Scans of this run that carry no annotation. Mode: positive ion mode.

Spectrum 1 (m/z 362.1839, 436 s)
194.090; 10%
195.095; 5%
216.075; 5%
226.128; 8%
257.118; 29%
283.247; 5%
285.099; 9%
292.195; 8%
298.163; 10%
303.115; 5%
304.114; 10%
353.002; 8%
359.250; 5%
360.233; 5%
360.354; 11%
362.184; 100%

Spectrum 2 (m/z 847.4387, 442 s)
132.049; 5%
138.983; 5%
148.942; 6%
197.161; 3%
239.143; 4%
304.254; 3%
311.293; 4%
321.292; 3%
337.105; 3%
347.188; 4%
389.265; 4%
430.260; 3%
515.792; 3%
529.276; 3%
553.997; 3%
594.077; 3%
648.979; 3%
676.996; 4%
747.720; 3%
787.516; 3%
811.555; 3%
847.443; 100%

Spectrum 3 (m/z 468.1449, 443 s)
103.055; 5%
105.068; 100%
106.073; 15%
167.990; 6%
198.989; 5%
209.092; 8%
253.202; 7%
255.077; 5%
260.018; 16%
262.010; 5%
270.038; 5%
286.031; 10%
287.139; 9%
288.152; 11%
311.290; 5%
312.042; 5%
364.081; 58%
365.078; 12%
368.343; 11%
379.218; 5%
390.099; 7%
468.140; 82%

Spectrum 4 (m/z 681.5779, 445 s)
115.085; 100%
115.103; 15%
116.066; 34%
129.053; 13%
158.091; 12%
159.077; 15%
184.118; 12%
235.201; 13%
300.173; 13%
333.289; 20%
334.290; 14%
351.294; 94%
352.286; 68%
353.280; 19%
369.310; 99%
385.309; 20%
409.231; 13%
536.810; 14%
603.438; 27%
679.361; 23%
679.435; 16%
681.570; 58%

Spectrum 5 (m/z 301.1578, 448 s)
103.053; 8%
105.067; 24%
115.053; 5%
117.069; 17%
145.063; 49%
146.068; 7%
155.060; 5%
165.070; 7%
166.073; 3%
167.083; 4%
180.093; 8%
181.064; 7%
194.070; 5%
195.076; 7%
195.115; 4%
205.097; 5%
208.084; 5%
209.090; 3%
223.111; 100%
224.113; 24%
225.112; 4%
301.158; 19%

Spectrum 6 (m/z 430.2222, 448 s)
173.133; 40%
213.049; 37%
225.999; 19%
251.176; 37%
338.153; 50%
345.220; 33%
397.182; 38%
397.233; 85%
408.234; 16%
427.294; 21%
428.299; 32%
428.340; 31%
430.228; 100%

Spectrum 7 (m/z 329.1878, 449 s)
103.050; 8%
105.068; 85%
106.051; 5%
121.013; 5%
127.068; 3%
131.048; 7%
145.098; 4%
147.113; 4%
153.984; 4%
154.109; 4%
156.090; 5%
167.079; 3%
183.102; 5%
191.082; 8%
201.957; 4%
207.070; 4%
221.096; 4%
251.141; 100%
251.193; 6%
252.142; 20%
268.270; 4%
270.286; 7%

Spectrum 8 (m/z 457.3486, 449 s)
149.130; 2%
154.066; 2%
206.996; 3%
248.080; 2%
364.263; 1%
366.819; 1%
371.298; 2%
457.349; 100%

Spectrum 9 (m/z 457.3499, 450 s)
136.892; 3%
148.975; 3%
149.808; 2%
172.056; 3%
177.163; 6%
207.030; 5%
214.181; 4%
225.044; 4%
243.103; 4%
284.693; 8%
312.253; 3%
361.175; 3%
390.277; 3%
395.210; 4%
411.035; 3%
427.236; 4%
428.827; 2%
457.349; 100%

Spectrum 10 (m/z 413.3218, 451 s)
102.050; 14%
125.058; 5%
154.048; 3%
155.050; 3%
156.096; 4%
162.071; 4%
163.082; 5%
172.061; 13%
173.047; 3%
187.150; 4%
190.075; 3%
214.171; 2%
259.150; 2%
266.055; 3%
283.255; 2%
284.188; 4%
285.192; 3%
301.139; 4%
302.139; 2%
373.742; 5%
411.197; 2%
413.322; 100%

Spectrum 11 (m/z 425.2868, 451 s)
105.070; 16%
106.071; 2%
127.072; 2%
155.067; 2%
181.120; 2%
184.073; 2%
214.063; 2%
223.048; 2%
223.077; 2%
234.012; 3%
234.996; 2%
251.097; 2%
251.136; 2%
259.242; 2%
262.010; 3%
316.090; 3%
344.090; 4%
397.213; 2%
398.239; 2%
415.237; 2%
423.131; 2%
425.287; 100%

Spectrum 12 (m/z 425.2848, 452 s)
105.069; 31%
114.088; 12%
121.008; 17%
129.067; 12%
156.075; 18%
181.124; 19%
219.001; 10%
235.010; 12%
246.997; 12%
251.137; 27%
258.044; 12%
259.177; 19%
300.230; 30%
339.040; 13%
344.088; 12%
363.263; 12%
379.217; 12%
382.309; 54%
383.310; 17%
397.225; 15%
423.125; 14%
425.291; 100%

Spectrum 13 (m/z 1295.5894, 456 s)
637.307; 11%
638.308; 7%
659.288; 100%
659.807; 4%
660.293; 34%
661.293; 7%
977.436; 4%
977.942; 4%
1295.580; 7%

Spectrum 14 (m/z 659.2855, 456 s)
191.126; 2%
217.143; 2%
249.118; 2%
308.965; 2%
321.142; 2%
324.188; 2%
345.230; 2%
373.306; 2%
391.187; 3%
401.295; 2%
424.263; 2%
470.277; 2%
520.819; 2%
521.341; 2%
581.260; 2%
598.362; 2%
605.553; 2%
638.313; 2%
638.480; 2%
639.306; 2%
656.374; 1%
659.290; 100%

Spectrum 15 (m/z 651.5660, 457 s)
115.084; 91%
116.069; 16%
116.086; 17%
188.101; 16%
233.149; 24%
237.220; 33%
238.221; 18%
333.292; 42%
334.295; 18%
351.301; 100%
352.281; 70%
353.288; 15%
369.313; 56%
370.311; 22%
393.088; 15%
525.182; 29%
581.250; 90%
582.245; 20%
637.306; 47%
638.305; 22%
639.899; 15%
651.562; 30%

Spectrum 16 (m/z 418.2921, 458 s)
103.050; 11%
105.067; 11%
111.039; 7%
119.089; 6%
169.103; 13%
183.063; 7%
197.089; 7%
232.093; 6%
242.922; 7%
253.160; 8%
260.018; 16%
262.089; 8%
271.974; 6%
304.151; 8%
306.162; 21%
316.075; 14%
317.076; 7%
318.068; 7%
364.089; 15%
383.003; 10%
415.937; 7%
418.291; 100%

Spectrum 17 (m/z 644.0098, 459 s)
108.082; 37%
115.084; 100%
152.982; 17%
153.999; 13%
171.016; 13%
219.207; 11%
301.922; 11%
306.266; 11%
309.277; 16%
333.297; 14%
350.201; 11%
351.284; 11%
352.283; 16%
353.146; 12%
369.196; 11%
421.275; 11%
481.249; 10%
524.109; 22%
586.964; 12%
593.872; 14%
641.479; 10%
644.015; 20%

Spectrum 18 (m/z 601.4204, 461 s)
101.090; 45%
106.072; 54%
109.100; 38%
117.089; 100%
157.120; 64%
187.104; 32%
196.944; 35%
221.134; 35%
255.161; 46%
273.172; 32%
313.210; 50%
361.164; 47%
389.241; 63%
409.266; 41%
431.244; 38%
447.285; 51%
505.329; 54%
543.368; 36%
563.361; 52%
598.389; 52%
599.379; 38%
599.405; 34%

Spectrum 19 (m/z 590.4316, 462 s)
97.057; 16%
99.081; 17%
115.073; 15%
117.077; 15%
157.118; 18%
173.114; 15%
184.785; 24%
268.167; 14%
305.124; 13%
352.181; 16%
399.263; 13%
435.256; 18%
447.312; 16%
478.250; 18%
530.345; 28%
548.269; 12%
585.429; 15%
587.046; 18%
587.409; 100%
588.200; 13%
588.410; 96%
588.500; 15%

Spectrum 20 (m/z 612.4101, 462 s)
117.095; 10%
155.088; 4%
157.109; 4%
159.135; 4%
175.107; 4%
177.110; 5%
186.120; 9%
192.178; 4%
244.164; 6%
303.161; 5%
306.101; 5%
313.198; 4%
318.885; 4%
357.928; 5%
371.243; 5%
391.169; 4%
420.118; 5%
477.223; 5%
518.345; 5%
530.365; 5%
548.259; 4%
612.414; 100%

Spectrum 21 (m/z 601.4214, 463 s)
111.034; 26%
117.087; 100%
287.135; 28%
301.230; 30%
307.189; 26%
313.199; 44%
314.168; 26%
331.205; 27%
337.121; 31%
389.244; 37%
409.270; 28%
436.274; 35%
447.298; 25%
448.319; 29%
487.344; 25%
491.267; 75%
505.344; 64%
506.339; 36%
543.376; 33%
563.379; 27%
583.324; 37%
599.391; 27%

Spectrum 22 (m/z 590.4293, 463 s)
117.089; 47%
157.121; 18%
175.133; 50%
215.159; 32%
221.095; 20%
232.131; 41%
257.213; 22%
286.004; 19%
291.217; 25%
295.080; 27%
309.231; 22%
332.312; 21%
333.219; 18%
395.233; 18%
420.206; 29%
434.248; 32%
471.331; 23%
530.346; 43%
587.406; 100%
588.042; 34%
588.350; 37%
588.404; 50%

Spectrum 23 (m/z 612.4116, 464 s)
97.075; 8%
97.099; 7%
117.091; 9%
177.113; 6%
182.081; 8%
223.092; 7%
291.190; 6%
308.163; 6%
309.155; 7%
331.204; 7%
338.274; 6%
342.315; 6%
344.088; 8%
347.181; 6%
437.228; 8%
447.289; 7%
503.322; 7%
571.185; 6%
592.450; 8%
610.346; 8%
610.374; 8%
612.418; 100%

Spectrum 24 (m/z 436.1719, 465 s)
102.087; 6%
103.054; 6%
105.069; 100%
105.115; 6%
136.020; 34%
139.058; 8%
143.055; 8%
149.018; 6%
152.012; 9%
166.072; 8%
179.084; 6%
223.109; 18%
228.052; 7%
229.050; 5%
254.212; 7%
283.265; 8%
311.292; 5%
332.107; 34%
359.128; 12%
389.240; 7%
396.234; 5%
436.174; 57%

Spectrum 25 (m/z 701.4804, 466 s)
97.101; 3%
156.084; 3%
157.119; 2%
307.116; 3%
339.130; 4%
344.800; 3%
394.304; 2%
396.234; 2%
419.210; 2%
561.488; 2%
563.504; 3%
564.494; 3%
577.250; 2%
579.370; 2%
616.381; 3%
621.385; 3%
644.423; 2%
657.278; 2%
698.450; 2%
699.695; 3%
699.729; 3%
701.483; 100%

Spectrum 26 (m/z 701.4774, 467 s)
155.060; 7%
158.121; 6%
161.087; 7%
166.122; 5%
166.179; 7%
185.090; 5%
193.050; 5%
273.075; 5%
282.096; 8%
306.158; 5%
335.214; 6%
369.308; 12%
383.810; 5%
471.779; 5%
505.353; 6%
551.328; 5%
560.159; 5%
563.501; 5%
587.306; 5%
591.455; 5%
698.449; 6%
701.478; 100%

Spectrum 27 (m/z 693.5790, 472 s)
96.086; 18%
115.087; 100%
116.068; 41%
116.093; 23%
159.076; 18%
161.099; 20%
306.177; 15%
339.285; 20%
377.314; 50%
378.304; 52%
379.306; 17%
395.330; 74%
396.328; 47%
413.354; 16%
549.485; 82%
550.490; 37%
551.489; 25%
575.471; 23%
576.465; 18%
609.428; 16%
690.564; 25%
693.581; 71%

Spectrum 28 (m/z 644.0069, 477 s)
115.085; 100%
116.068; 11%
141.062; 12%
173.143; 9%
177.163; 9%
245.128; 11%
324.293; 11%
336.341; 11%
349.186; 11%
351.294; 30%
352.289; 17%
355.098; 10%
369.306; 42%
387.333; 13%
565.333; 10%
580.338; 9%
625.399; 13%
640.932; 13%
641.435; 39%
641.938; 30%
642.445; 25%
643.999; 11%

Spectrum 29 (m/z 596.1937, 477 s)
175.113; 9%
191.141; 99%
192.144; 8%
193.117; 5%
225.094; 5%
239.143; 5%
254.164; 5%
281.152; 7%
291.161; 9%
323.197; 6%
369.199; 4%
383.219; 20%
384.220; 6%
406.064; 4%
415.191; 7%
429.206; 4%
446.088; 23%
447.090; 17%
448.081; 5%
540.126; 23%
541.131; 5%
596.194; 100%

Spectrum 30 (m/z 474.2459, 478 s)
131.084; 41%
135.057; 13%
135.080; 15%
152.012; 11%
155.080; 11%
173.129; 37%
174.131; 12%
183.083; 16%
191.141; 94%
192.146; 12%
196.939; 15%
197.094; 14%
204.935; 12%
228.040; 14%
268.082; 12%
343.190; 12%
363.174; 14%
367.111; 14%
418.180; 69%
419.173; 29%
472.235; 12%
474.245; 100%

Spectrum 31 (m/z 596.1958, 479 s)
175.019; 15%
175.127; 14%
187.116; 13%
190.900; 16%
191.082; 15%
191.139; 79%
192.143; 14%
202.107; 15%
226.254; 15%
269.152; 22%
285.055; 14%
311.151; 26%
332.286; 13%
338.231; 12%
383.150; 14%
383.219; 32%
446.089; 42%
451.310; 18%
469.274; 15%
507.312; 15%
541.149; 15%
596.189; 100%

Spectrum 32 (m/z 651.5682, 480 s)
115.084; 100%
115.141; 4%
116.070; 13%
133.091; 11%
157.122; 4%
159.075; 5%
237.222; 8%
238.228; 4%
254.242; 8%
305.300; 4%
306.276; 4%
307.283; 4%
333.287; 11%
351.301; 29%
352.284; 26%
353.282; 9%
369.309; 34%
370.311; 7%
387.315; 13%
397.339; 15%
423.323; 4%
649.406; 4%

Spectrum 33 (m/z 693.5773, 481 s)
115.085; 55%
116.091; 19%
138.070; 17%
141.067; 28%
149.137; 15%
159.086; 19%
263.234; 24%
302.887; 14%
359.309; 35%
377.320; 100%
378.300; 50%
379.305; 19%
395.329; 70%
396.329; 25%
549.493; 41%
550.494; 18%
551.503; 34%
680.452; 19%
690.543; 38%
691.189; 28%
691.554; 26%
693.581; 79%

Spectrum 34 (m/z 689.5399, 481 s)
115.088; 25%
115.103; 17%
124.011; 12%
137.064; 16%
138.073; 14%
149.131; 11%
175.051; 12%
188.109; 13%
280.259; 22%
297.265; 12%
374.317; 12%
377.315; 18%
386.347; 12%
391.290; 12%
447.286; 20%
549.489; 56%
550.458; 11%
550.504; 22%
575.456; 22%
576.472; 16%
578.378; 11%
689.545; 100%

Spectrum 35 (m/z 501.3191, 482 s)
166.984; 5%
168.995; 3%
191.086; 3%
206.072; 3%
214.096; 3%
217.159; 3%
219.087; 9%
225.999; 3%
244.186; 2%
250.119; 2%
277.123; 2%
279.107; 5%
293.194; 3%
310.964; 2%
333.181; 4%
359.216; 3%
373.269; 3%
399.087; 2%
401.088; 2%
417.273; 3%
448.065; 2%
501.319; 100%

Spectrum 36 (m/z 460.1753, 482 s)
105.071; 27%
175.108; 10%
189.121; 11%
205.158; 21%
207.080; 11%
209.130; 34%
222.103; 15%
237.097; 14%
237.125; 100%
238.133; 27%
239.136; 32%
279.153; 19%
293.184; 14%
301.061; 9%
347.132; 16%
356.072; 14%
356.116; 38%
357.103; 13%
376.962; 11%
406.059; 14%
445.112; 13%

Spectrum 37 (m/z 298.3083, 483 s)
116.107; 18%
145.098; 15%
155.196; 4%
159.077; 8%
169.984; 8%
181.057; 11%
206.090; 7%
214.216; 12%
218.075; 10%
220.028; 12%
298.305; 100%

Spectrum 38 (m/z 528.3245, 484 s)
124.073; 18%
167.080; 15%
167.986; 19%
177.081; 20%
181.063; 13%
185.081; 40%
193.112; 16%
209.129; 100%
210.142; 20%
249.105; 11%
257.971; 20%
257.998; 15%
258.999; 12%
306.105; 11%
314.114; 12%
329.187; 13%
355.200; 13%
362.065; 37%
363.063; 20%
405.248; 13%
421.267; 14%
449.253; 15%

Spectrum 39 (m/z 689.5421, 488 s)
110.103; 26%
115.083; 39%
134.087; 30%
137.064; 18%
177.107; 23%
197.110; 16%
233.155; 18%
244.117; 20%
331.320; 19%
359.222; 16%
373.276; 17%
377.308; 23%
378.299; 37%
391.291; 20%
391.326; 18%
395.323; 71%
527.354; 20%
549.445; 23%
549.490; 66%
550.502; 19%
575.451; 29%
689.549; 100%

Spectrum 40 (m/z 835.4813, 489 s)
113.070; 4%
115.081; 3%
133.084; 2%
173.093; 3%
175.128; 3%
298.855; 3%
307.154; 2%
369.316; 2%
398.753; 2%
525.402; 3%
565.512; 2%
664.373; 3%
665.424; 2%
667.561; 5%
668.577; 2%
689.535; 5%
690.547; 3%
777.496; 2%
782.177; 2%
805.837; 2%
832.516; 2%
835.480; 100%

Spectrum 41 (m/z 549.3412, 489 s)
109.095; 16%
123.112; 18%
124.047; 16%
139.038; 18%
139.071; 26%
151.146; 19%
167.070; 85%
183.059; 61%
183.086; 24%
184.073; 21%
185.084; 39%
306.176; 19%
311.984; 17%
325.097; 23%
348.147; 17%
377.187; 38%
379.200; 17%
437.225; 45%
439.225; 37%
439.255; 19%
491.329; 32%
549.343; 100%

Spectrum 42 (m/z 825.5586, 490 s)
123.116; 12%
144.063; 13%
184.032; 17%
206.020; 17%
228.026; 11%
232.047; 11%
249.064; 31%
249.091; 15%
345.174; 19%
350.268; 100%
369.281; 10%
375.306; 15%
376.309; 10%
430.265; 15%
431.181; 13%
448.246; 10%
466.247; 21%
473.284; 32%
474.293; 11%
491.300; 16%
505.252; 9%
509.309; 18%

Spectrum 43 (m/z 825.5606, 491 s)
126.053; 18%
166.025; 20%
184.036; 56%
206.021; 37%
231.050; 13%
232.036; 14%
249.064; 84%
350.269; 100%
351.270; 28%
375.300; 11%
430.238; 23%
431.237; 11%
448.249; 12%
449.243; 11%
456.270; 11%
466.256; 28%
467.254; 10%
473.281; 45%
474.281; 15%
491.289; 38%
509.301; 32%
510.309; 17%

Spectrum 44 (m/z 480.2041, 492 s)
111.113; 8%
123.116; 16%
135.108; 7%
137.042; 12%
147.135; 7%
167.081; 8%
168.083; 8%
179.086; 7%
181.103; 11%
183.111; 7%
197.132; 13%
199.109; 9%
239.140; 12%
258.157; 8%
279.236; 13%
295.207; 100%
296.213; 14%
313.212; 13%
316.209; 11%
319.056; 8%
398.219; 17%
478.436; 9%

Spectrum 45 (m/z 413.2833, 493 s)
147.077; 3%
174.102; 3%
189.126; 100%
190.129; 23%
276.159; 3%
300.054; 3%
308.259; 3%
350.262; 7%
356.114; 49%
357.115; 13%
358.118; 7%

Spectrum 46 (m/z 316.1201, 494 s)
100.994; 5%
105.064; 4%
107.085; 5%
123.075; 11%
125.968; 7%
126.017; 4%
135.111; 7%
154.016; 35%
156.014; 9%
174.097; 4%
176.116; 5%
196.076; 9%
197.084; 28%
217.029; 9%
232.047; 5%
260.057; 100%
261.060; 22%
262.054; 24%
273.070; 4%
300.085; 11%
302.107; 6%
316.117; 63%

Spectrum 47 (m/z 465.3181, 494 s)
141.038; 9%
141.059; 11%
142.940; 10%
151.105; 7%
179.103; 12%
183.060; 13%
192.914; 5%
211.162; 10%
225.060; 9%
245.150; 6%
247.097; 8%
265.036; 9%
266.021; 6%
299.065; 6%
299.194; 12%
302.240; 4%
353.186; 4%
354.193; 20%
364.004; 9%
444.377; 4%
463.299; 47%
465.315; 100%

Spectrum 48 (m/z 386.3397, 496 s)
105.077; 7%
106.070; 6%
107.088; 10%
123.116; 5%
131.087; 7%
133.098; 5%
147.116; 6%
149.135; 7%
154.125; 5%
161.132; 5%
178.163; 8%
205.191; 5%
233.133; 5%
272.140; 5%
303.135; 5%
304.221; 7%
304.262; 24%
329.148; 5%
330.978; 6%
345.147; 6%
384.344; 8%
386.337; 100%

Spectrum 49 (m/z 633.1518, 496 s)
158.994; 17%
161.127; 17%
167.066; 17%
191.076; 13%
194.125; 21%
226.066; 14%
248.131; 41%
266.139; 73%
293.129; 15%
293.173; 90%
294.177; 35%
300.063; 13%
355.071; 18%
357.002; 12%
359.024; 12%
460.257; 16%
477.316; 23%
520.288; 25%
572.396; 18%
595.353; 13%
630.393; 13%
633.153; 100%

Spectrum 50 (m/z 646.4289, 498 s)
175.126; 3%
207.129; 4%
221.076; 4%
234.146; 21%
241.111; 3%
263.153; 5%
280.150; 8%
281.158; 6%
362.150; 5%
392.219; 4%
426.198; 3%
438.187; 3%
462.996; 3%
474.294; 8%
475.292; 3%
534.303; 11%
535.304; 5%
586.409; 16%
587.409; 8%
589.384; 3%
644.432; 5%
646.430; 100%

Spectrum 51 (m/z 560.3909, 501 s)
173.075; 12%
177.088; 24%
193.050; 14%
197.082; 22%
198.955; 16%
205.116; 16%
207.124; 12%
236.126; 15%
260.119; 21%
290.135; 15%
302.168; 12%
334.121; 36%
386.229; 13%
402.275; 17%
410.272; 14%
446.245; 82%
447.253; 24%
448.212; 14%
448.262; 64%
500.364; 16%
558.374; 57%
560.386; 100%

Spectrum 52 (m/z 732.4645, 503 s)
191.141; 6%
242.148; 11%
270.146; 6%
288.155; 24%
289.161; 9%
304.153; 6%
306.169; 25%
324.169; 9%
325.176; 13%
575.492; 8%
589.514; 6%
591.542; 7%
613.416; 12%
644.618; 6%
672.440; 23%
673.440; 24%
709.142; 7%
728.494; 10%
728.994; 27%
729.465; 6%
729.500; 11%
732.462; 100%

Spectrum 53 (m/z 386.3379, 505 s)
95.084; 14%
109.085; 11%
137.133; 12%
190.167; 10%
203.172; 26%
212.196; 15%
217.148; 13%
219.175; 13%
250.149; 20%
257.264; 9%
293.118; 14%
304.269; 11%
305.260; 9%
312.324; 12%
384.274; 21%
384.324; 12%
386.336; 100%

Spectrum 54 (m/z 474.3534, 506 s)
117.067; 2%
161.134; 3%
167.994; 4%
171.020; 4%
174.024; 2%
180.984; 3%
215.068; 4%
231.108; 2%
234.117; 2%
235.090; 2%
240.075; 2%
250.107; 4%
342.118; 2%
362.228; 31%
362.348; 2%
363.234; 5%
365.197; 2%
394.339; 2%
415.316; 2%
471.371; 2%
472.380; 5%
474.353; 100%

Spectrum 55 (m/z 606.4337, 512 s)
117.069; 9%
177.084; 10%
189.129; 20%
190.119; 13%
193.126; 9%
216.130; 11%
217.119; 21%
217.152; 16%
235.133; 11%
236.139; 8%
258.146; 41%
276.158; 100%
277.159; 20%
294.167; 30%
295.202; 60%
322.167; 40%
323.170; 17%
336.173; 35%
356.110; 12%
364.178; 20%
434.284; 33%
606.434; 48%

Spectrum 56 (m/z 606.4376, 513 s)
189.125; 20%
190.122; 15%
207.006; 8%
207.135; 10%
217.123; 18%
217.160; 9%
235.132; 14%
258.148; 48%
276.156; 74%
277.161; 11%
295.201; 100%
322.162; 38%
323.162; 8%
336.179; 48%
356.114; 20%
364.174; 18%
382.186; 12%
434.285; 15%
435.290; 9%
449.301; 9%
494.300; 9%
606.438; 32%

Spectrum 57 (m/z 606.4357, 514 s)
177.088; 9%
189.124; 16%
190.121; 13%
217.120; 49%
234.142; 10%
235.133; 39%
258.147; 55%
259.148; 24%
276.157; 100%
277.157; 15%
294.167; 13%
295.206; 41%
304.155; 16%
322.162; 85%
323.168; 21%
336.180; 43%
364.176; 17%
434.286; 76%
435.291; 13%
443.296; 10%
494.310; 13%
606.432; 61%

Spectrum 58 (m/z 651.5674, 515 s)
103.055; 16%
115.085; 99%
116.068; 26%
135.115; 19%
235.137; 17%
236.233; 13%
237.220; 40%
238.228; 14%
349.275; 18%
351.300; 90%
352.286; 51%
369.313; 100%
387.335; 15%
388.302; 14%
397.350; 23%
451.113; 13%
538.327; 21%
633.570; 19%
648.385; 16%
648.426; 26%
649.421; 17%
651.576; 63%

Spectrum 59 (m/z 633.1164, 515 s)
105.068; 5%
167.086; 3%
195.082; 3%
221.092; 5%
258.002; 4%
270.004; 4%
272.000; 3%
286.132; 3%
299.121; 4%
299.143; 6%
361.065; 9%
362.066; 39%
363.068; 8%
364.069; 4%
466.130; 100%
467.129; 34%
468.125; 25%
520.292; 3%

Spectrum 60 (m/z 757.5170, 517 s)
101.056; 8%
111.105; 6%
133.086; 6%
143.070; 6%
184.070; 8%
201.012; 6%
213.994; 6%
254.111; 6%
300.811; 6%
371.659; 7%
389.214; 7%
447.294; 7%
457.273; 7%
538.381; 6%
591.330; 9%
615.543; 6%
619.522; 17%
620.557; 6%
755.490; 7%
755.535; 14%
755.910; 7%
757.521; 100%

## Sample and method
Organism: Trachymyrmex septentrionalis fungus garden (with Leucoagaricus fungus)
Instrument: maXis
Run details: health: healthy; setting: North Carolina (colony collection site); method: UPLC C18 reversed phase, maXis Q-TOF, ESI positive; material: fungus garden; extract: dichloromethane-methanol 2:1; latitude and longitude as deposited: 34.39 N, 79.00 W
Title: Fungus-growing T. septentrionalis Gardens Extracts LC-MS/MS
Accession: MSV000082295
